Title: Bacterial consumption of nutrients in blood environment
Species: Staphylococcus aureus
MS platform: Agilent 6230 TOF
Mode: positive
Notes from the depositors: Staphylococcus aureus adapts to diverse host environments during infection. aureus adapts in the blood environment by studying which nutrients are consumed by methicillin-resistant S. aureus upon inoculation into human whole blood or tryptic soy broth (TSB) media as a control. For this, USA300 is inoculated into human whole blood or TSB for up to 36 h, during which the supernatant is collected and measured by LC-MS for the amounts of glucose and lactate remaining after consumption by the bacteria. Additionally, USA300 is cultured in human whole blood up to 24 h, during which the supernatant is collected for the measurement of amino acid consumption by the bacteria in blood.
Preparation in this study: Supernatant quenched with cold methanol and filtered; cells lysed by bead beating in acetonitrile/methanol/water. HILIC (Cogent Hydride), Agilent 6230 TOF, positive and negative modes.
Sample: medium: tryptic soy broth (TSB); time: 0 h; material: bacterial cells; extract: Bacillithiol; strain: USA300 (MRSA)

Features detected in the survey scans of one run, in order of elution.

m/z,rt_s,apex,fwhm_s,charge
236.102,1388,1.2e4,7,-
319.142,1388,8.3e3,52,-
295.024,1388,7.0e3,10,-
278.202,1389,2.1e4,24,-
273.083,1389,9.5e3,9,-
254.126,1389,8.9e3,13,-
175.038,1389,8.8e3,18,-
288.113,1389,8.6e3,14,-
318.178,1390,8.1e3,9,-
196.097,1391,1.5e4,73,-
337.049,1391,1.2e4,23,-
199.088,1391,1.2e4,13,-
121.555,1391,8.3e3,19,-
248.152,1391,8.2e3,6,-
77.508,1391,8.1e3,50,-
297.028,1391,7.6e3,18,-
235.118,1392,2.0e4,24,-
132.086,1392,1.9e4,18,-
270.119,1394,1.3e4,16,-
399.243,1394,7.5e3,11,-
154.073,1394,7.3e3,33,-
228.092,1395,2.9e4,24,-
246.124,1395,1.6e4,28,-
266.119,1395,8.3e3,34,-
280.159,1396,1.1e4,10,-
337.163,1396,7.5e3,10,-
276.153,1396,7.4e3,73,-
151.127,1397,8.0e3,12,-
199.126,1397,7.9e3,7,-
369.199,1397,7.5e3,13,-
76.037,1398,1.9e4,36,-
233.080,1398,1.8e4,7,-
262.095,1398,1.7e4,17,-
277.134,1400,1.4e4,18,-
291.109,1400,1.1e4,37,-
302.969,1400,9.5e3,12,-
288.108,1400,8.5e3,10,-
412.964,1400,7.3e3,31,-
219.138,1401,8.5e3,22,-
205.058,1402,1.7e4,57,-
232.107,1402,1.6e4,9,-
219.049,1402,1.2e4,75,-
305.124,1402,1.0e4,20,-
216.088,1402,9.5e3,8,-
236.101,1403,1.2e4,6,-
127.069,1404,3.2e4,16,-
67.522,1404,7.2e3,57,-
235.121,1406,2.1e4,15,-
228.092,1407,3.0e4,13,-
279.131,1407,1.6e4,9,-
314.017,1407,1.3e4,16,-
192.075,1407,1.3e4,14,-
216.080,1407,9.9e3,13,-
175.040,1407,7.4e3,12,-
248.082,1409,1.4e4,12,-
248.155,1409,8.2e3,10,-
250.177,1409,7.6e3,7,-
233.076,1410,1.9e4,18,-
337.055,1410,1.2e4,21,-
115.079,1411,1.2e4,11,-
322.242,1411,1.0e4,12,-
399.249,1411,9.6e3,19,-
369.203,1411,7.1e3,7,-
302.972,1414,1.1e4,58,-
212.105,1414,9.7e3,6,-
352.957,1414,9.7e3,19,-
323.159,1415,1.2e4,36,-
273.082,1415,1.0e4,9,-
256.114,1415,6.9e3,9,-
132.084,1416,2.0e4,12,-
248.078,1416,1.2e4,7,-
248.151,1416,8.1e3,20,-
235.120,1417,2.2e4,9,-
279.136,1418,1.7e4,9,-
232.107,1418,1.7e4,22,-
283.115,1419,2.1e4,102,-
263.176,1421,7.2e3,19,-
192.078,1422,1.2e4,12,-
192.070,1424,1.2e4,18,-
151.127,1424,8.2e3,16,-
219.123,1424,8.1e3,12,-
302.131,1424,7.6e3,187,-
351.181,1425,8.8e3,7,-
185.592,1425,7.3e3,13,-
115.080,1426,1.4e4,10,-
189.062,1426,8.0e3,22,-
232.152,1427,9.4e3,9,-
288.113,1427,9.0e3,31,-
145.007,1427,7.0e3,13,-
127.069,1428,3.3e4,12,-
262.095,1428,1.7e4,30,-
315.166,1428,6.9e3,30,-
318.174,1428,6.9e3,11,-
315.032,1429,9.8e3,9,-
108.549,1430,6.9e3,18,-
